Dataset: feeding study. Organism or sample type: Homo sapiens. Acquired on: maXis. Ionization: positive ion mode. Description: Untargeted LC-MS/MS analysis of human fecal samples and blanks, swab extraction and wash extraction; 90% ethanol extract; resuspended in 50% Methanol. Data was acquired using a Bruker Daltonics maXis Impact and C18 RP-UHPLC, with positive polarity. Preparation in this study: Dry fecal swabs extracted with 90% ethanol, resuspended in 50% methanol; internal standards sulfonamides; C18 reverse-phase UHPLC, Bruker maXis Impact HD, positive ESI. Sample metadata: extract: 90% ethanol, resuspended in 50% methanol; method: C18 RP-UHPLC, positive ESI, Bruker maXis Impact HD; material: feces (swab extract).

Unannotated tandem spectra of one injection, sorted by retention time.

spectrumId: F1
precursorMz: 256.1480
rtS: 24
Mz: [81.0352, 98.0619, 110.0581, 110.0970, 117.0484, 124.0745, 125.0059, 125.0749, 127.0522, 135.0938, 136.1005, 137.0457, 137.0978, 138.0498, 149.0650, 153.0362, 165.1036, 167.1182, 170.0619, 195.1139, 196.1153, 238.1221]
i: [110, 175, 101, 117, 737, 80, 1000, 204, 169, 96, 100, 356, 82, 198, 107, 76, 84, 257, 87, 448, 111, 124]

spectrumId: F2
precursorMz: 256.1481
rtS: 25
Mz: [81.0352, 98.0593, 110.0626, 110.0958, 113.0702, 117.0476, 122.0972, 123.0790, 125.0051, 125.0703, 137.0462, 137.1010, 138.0479, 153.0364, 167.1184, 168.1218, 170.0676, 177.1007, 195.1128, 196.1180, 238.1175, 239.1232]
i: [90, 295, 126, 153, 83, 711, 95, 89, 1000, 388, 164, 87, 79, 144, 697, 124, 75, 94, 998, 128, 412, 117]

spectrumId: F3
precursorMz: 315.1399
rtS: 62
Mz: [98.0594, 105.0346, 117.0462, 123.0801, 124.0752, 125.0058, 126.0549, 143.0435, 144.0654, 145.0696, 149.0599, 217.0747]
i: [69, 101, 70, 42, 56, 124, 506, 65, 1000, 49, 299, 45]

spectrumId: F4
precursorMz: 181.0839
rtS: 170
Mz: [77.0401, 79.0574, 81.0713, 91.0563, 92.0578, 93.0573, 94.0728, 95.0493, 97.9686, 108.0792, 123.0803, 124.0792, 136.0755, 137.0765, 164.0709]
i: [78, 70, 46, 135, 48, 46, 70, 54, 67, 100, 157, 48, 1000, 48, 101]

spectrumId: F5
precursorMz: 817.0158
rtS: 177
Mz: [221.0186, 238.9851, 240.9821, 419.0038, 420.0085, 421.0010, 422.0046, 422.9975]
i: [111, 75, 55, 1000, 127, 856, 126, 217]

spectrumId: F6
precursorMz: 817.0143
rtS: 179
Mz: [221.0187, 238.9850, 240.9817, 419.0041, 420.0080, 421.0015, 422.0064, 422.9988]
i: [106, 92, 48, 1000, 132, 878, 118, 214]

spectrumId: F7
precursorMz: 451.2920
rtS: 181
Mz: [86.0969, 128.1072, 130.0865, 145.1339, 146.1363, 147.1131, 164.0698, 267.1185]
i: [100, 254, 57, 1000, 59, 64, 76, 68]

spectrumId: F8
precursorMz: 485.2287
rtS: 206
Mz: [95.0485, 138.0884, 180.1026, 181.1075, 182.1180, 225.1066, 253.1435, 257.1621, 271.1167, 294.1468, 295.1549, 296.1583, 316.1818, 317.1813, 350.2000, 363.2109, 364.2060, 405.2216, 408.2013, 423.2289, 424.2278, 425.2311]
i: [129, 89, 645, 334, 196, 84, 90, 120, 97, 134, 386, 140, 158, 84, 192, 151, 113, 163, 154, 1000, 234, 86]

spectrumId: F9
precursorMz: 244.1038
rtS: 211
Mz: [88.0239, 94.0415, 95.0488, 116.0166, 117.0488, 118.0650, 125.0062, 127.0518, 128.0496, 129.0573, 130.0643, 131.0678, 132.0443, 133.0504, 135.0921, 146.0604, 147.0590, 156.0110, 157.0521, 158.0592, 174.0546, 202.0485]
i: [91, 439, 120, 103, 556, 107, 187, 107, 211, 436, 493, 156, 357, 175, 175, 478, 134, 177, 615, 521, 1000, 174]

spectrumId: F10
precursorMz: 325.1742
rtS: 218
Mz: [124.0756, 136.0755, 164.0703, 165.0737, 182.0806]
i: [71, 398, 1000, 73, 103]

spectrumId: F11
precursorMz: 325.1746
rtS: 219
Mz: [124.0756, 136.0757, 164.0704, 165.0737, 182.0813]
i: [108, 436, 1000, 97, 108]

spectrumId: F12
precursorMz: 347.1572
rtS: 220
Mz: [108.0804, 123.0410, 123.0789, 125.0044, 146.0578, 169.0877, 170.0648, 177.0961, 185.1692, 194.1409, 197.0475, 204.0633, 205.0656, 207.0498, 220.0311, 238.0378, 256.0460, 275.1395, 287.1730, 305.1807, 345.1412, 347.1564]
i: [44, 52, 62, 49, 51, 50, 52, 51, 49, 98, 49, 1000, 146, 121, 65, 61, 53, 90, 91, 59, 599, 997]

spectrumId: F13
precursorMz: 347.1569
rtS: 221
Mz: [70.0662, 111.0803, 123.0805, 124.0740, 132.0808, 143.0005, 146.0580, 155.0387, 163.0267, 185.0707, 194.1428, 203.1148, 204.0629, 207.0509, 215.0591, 220.0302, 231.0766, 285.1270, 287.1714, 305.1824, 345.1420, 347.1570]
i: [117, 94, 97, 91, 102, 96, 106, 126, 90, 370, 110, 110, 1000, 127, 94, 90, 151, 118, 94, 114, 563, 831]

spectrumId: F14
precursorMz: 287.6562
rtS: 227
Mz: [96.0810, 106.0655, 120.0809, 124.0756, 125.0053, 125.0798, 126.0128, 127.0207, 132.0804, 145.0425, 145.0761, 148.0752, 159.0914, 160.0987, 162.0911, 166.0860, 179.0666, 204.0894, 219.1125, 220.1156, 262.1551]
i: [77, 65, 77, 583, 107, 47, 98, 75, 44, 70, 45, 49, 117, 100, 161, 281, 68, 75, 1000, 122, 106]

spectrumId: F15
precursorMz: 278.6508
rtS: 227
Mz: [81.0575, 96.0811, 106.0649, 120.0811, 124.0757, 125.0060, 125.0772, 126.0151, 132.0799, 159.0918, 160.0992, 162.0906, 187.0862, 188.1187, 204.0889, 219.1128, 220.1168, 221.1169, 233.1628, 262.1498]
i: [68, 89, 42, 86, 485, 68, 41, 117, 72, 168, 124, 156, 57, 51, 107, 1000, 145, 46, 48, 41]

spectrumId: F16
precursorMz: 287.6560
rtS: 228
Mz: [96.0811, 106.0657, 120.0807, 124.0757, 125.0057, 125.0793, 126.0126, 127.0207, 145.0428, 159.0916, 160.0988, 162.0907, 166.0858, 179.0670, 204.0888, 219.1125, 220.1152, 262.1546]
i: [70, 46, 68, 632, 111, 57, 90, 68, 71, 108, 84, 166, 292, 63, 68, 1000, 111, 99]

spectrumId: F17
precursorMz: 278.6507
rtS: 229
Mz: [94.0406, 120.0811, 123.0804, 124.0765, 125.0864, 126.0136, 127.0201, 132.0812, 136.0762, 138.0915, 159.0925, 160.0988, 162.0922, 163.0295, 163.0930, 179.0679, 180.1011, 204.0891, 218.1567, 219.1123, 220.1180, 262.1554]
i: [80, 127, 71, 593, 81, 69, 89, 80, 60, 64, 110, 85, 303, 65, 65, 91, 81, 170, 85, 1000, 109, 58]

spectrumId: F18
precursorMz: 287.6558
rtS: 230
Mz: [96.0809, 106.0650, 120.0806, 124.0755, 125.0056, 125.0795, 126.0124, 127.0206, 132.0804, 145.0424, 145.0760, 148.0747, 159.0914, 160.0986, 162.0910, 166.0858, 179.0668, 187.0863, 204.0890, 219.1123, 220.1154, 262.1540]
i: [104, 110, 72, 512, 139, 48, 87, 67, 40, 111, 46, 48, 108, 90, 177, 503, 63, 40, 77, 1000, 120, 100]

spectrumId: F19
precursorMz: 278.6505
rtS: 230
Mz: [81.0569, 95.0500, 96.0813, 106.0663, 120.0795, 124.0759, 125.0064, 126.0142, 127.0212, 132.0823, 145.0757, 159.0906, 160.0979, 162.0916, 179.0662, 180.1018, 187.0860, 188.1181, 204.0883, 219.1117, 220.1148, 262.1549]
i: [75, 63, 209, 88, 83, 421, 77, 57, 100, 61, 65, 123, 78, 181, 48, 68, 77, 56, 112, 1000, 90, 101]

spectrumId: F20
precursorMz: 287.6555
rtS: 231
Mz: [94.0414, 106.0650, 108.0805, 120.0806, 124.0754, 125.0053, 126.0127, 126.0906, 127.0204, 132.0804, 145.0424, 145.0757, 159.0913, 160.0986, 162.0911, 166.0857, 168.1011, 179.0666, 204.0886, 219.1119, 220.1150, 262.1538]
i: [49, 49, 55, 85, 480, 146, 93, 45, 64, 46, 105, 56, 131, 108, 180, 334, 49, 71, 85, 1000, 131, 92]

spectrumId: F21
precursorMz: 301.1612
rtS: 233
Mz: [95.0493, 115.0748, 123.0735, 124.0759, 125.0052, 127.0209, 131.0620, 132.0811, 144.0799, 145.0770, 153.0839, 159.0915, 169.0695, 170.0685, 180.1013, 187.0856, 188.0844, 204.0889, 205.0960, 230.0899, 248.1021, 275.1619]
i: [257, 547, 217, 311, 547, 1000, 232, 329, 718, 228, 766, 307, 727, 472, 368, 478, 206, 340, 282, 216, 441, 263]

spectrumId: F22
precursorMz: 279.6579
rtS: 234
Mz: [95.0491, 98.0843, 99.0914, 110.0600, 120.0807, 124.0764, 125.0056, 125.0830, 126.0128, 127.0210, 136.0761, 138.0907, 145.0759, 159.0914, 162.0909, 164.0694, 179.0664, 180.1012, 190.1331, 219.1121, 262.1545, 263.1604]
i: [195, 126, 132, 365, 262, 187, 311, 315, 230, 766, 173, 121, 118, 208, 348, 163, 131, 1000, 219, 738, 635, 223]

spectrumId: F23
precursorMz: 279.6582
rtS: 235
Mz: [95.0492, 98.0840, 110.0600, 120.0802, 124.0760, 125.0050, 125.0822, 126.0132, 126.0913, 127.0212, 136.0756, 138.0911, 159.0915, 160.0986, 162.0913, 164.0704, 180.1015, 190.1331, 204.0886, 219.1122, 262.1541, 263.1595]
i: [191, 172, 436, 246, 166, 340, 275, 271, 153, 630, 135, 138, 202, 150, 296, 175, 1000, 201, 151, 792, 543, 219]

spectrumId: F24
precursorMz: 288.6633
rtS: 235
Mz: [83.0859, 108.0806, 117.0479, 120.0456, 120.0802, 124.0754, 125.0053, 126.0126, 126.0904, 127.0212, 145.0428, 150.0909, 159.0911, 160.0989, 162.0908, 166.0854, 168.1016, 179.0663, 204.0884, 219.1121, 220.1152, 262.1537]
i: [59, 169, 61, 79, 65, 143, 181, 80, 98, 62, 143, 62, 100, 85, 169, 77, 233, 88, 73, 1000, 135, 71]

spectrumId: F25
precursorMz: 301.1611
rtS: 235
Mz: [95.0489, 107.0595, 114.0690, 115.0758, 124.0760, 125.0055, 126.0911, 127.0210, 131.0625, 132.0812, 144.0784, 153.0833, 159.0922, 169.0698, 170.0676, 180.1006, 187.0862, 188.0843, 204.0878, 221.0915, 248.1017, 275.1619]
i: [278, 271, 300, 536, 313, 745, 297, 1000, 219, 272, 812, 697, 281, 696, 491, 695, 559, 259, 317, 275, 632, 222]

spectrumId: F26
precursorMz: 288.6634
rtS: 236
Mz: [83.0861, 94.0415, 108.0807, 117.0482, 120.0453, 120.0803, 124.0754, 125.0053, 126.0125, 126.0910, 127.0205, 145.0426, 150.0908, 159.0915, 160.0988, 162.0908, 168.1014, 179.0669, 180.1015, 204.0889, 219.1121, 220.1153]
i: [85, 78, 186, 100, 84, 92, 117, 220, 113, 109, 69, 189, 72, 146, 104, 209, 241, 73, 67, 84, 1000, 116]

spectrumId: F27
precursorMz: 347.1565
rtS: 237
Mz: [95.0485, 109.0635, 111.0434, 121.0648, 121.1005, 123.0407, 123.0813, 124.0760, 136.0745, 148.0727, 156.0752, 158.0912, 170.0599, 180.1014, 197.0777, 204.0627, 205.0594, 222.1259, 233.0693, 238.0403, 287.1009, 347.1555]
i: [109, 105, 75, 62, 69, 87, 84, 111, 74, 145, 66, 68, 77, 111, 105, 861, 75, 66, 62, 72, 62, 1000]

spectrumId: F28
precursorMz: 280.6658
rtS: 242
Mz: [83.0852, 95.0483, 99.0913, 110.0596, 120.0812, 122.0962, 124.0757, 125.0060, 126.0122, 126.0908, 127.0205, 138.0902, 162.0901, 166.0853, 170.0629, 180.1014, 181.1056, 204.1485, 219.1116, 264.1708]
i: [48, 56, 250, 73, 54, 69, 61, 98, 60, 115, 256, 89, 43, 398, 53, 1000, 114, 79, 72, 179]

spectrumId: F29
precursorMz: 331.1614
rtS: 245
Mz: [105.0353, 109.0664, 120.0449, 123.0414, 123.0799, 137.0954, 138.0639, 138.0894, 139.0051, 149.0587, 151.0701, 180.1009, 183.0635, 192.0799, 195.1421, 197.0812, 206.0793, 240.1009, 255.1197, 267.1132, 329.1941, 331.1618]
i: [43, 45, 51, 63, 74, 37, 46, 42, 51, 43, 39, 79, 87, 40, 51, 39, 98, 40, 76, 76, 37, 1000]

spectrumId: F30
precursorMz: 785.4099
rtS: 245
Mz: [137.0520, 197.0774, 209.0770, 213.1226, 237.1070, 291.1678, 305.1870, 309.1787, 331.1638, 332.1633, 347.1268, 353.1422, 370.1059, 403.1887, 435.1966, 471.2089, 477.2862, 501.2069, 534.2930, 626.1367, 628.3237, 785.4097]
i: [24, 29, 31, 32, 28, 96, 30, 98, 27, 25, 24, 21, 22, 44, 22, 22, 22, 24, 22, 22, 28, 1000]
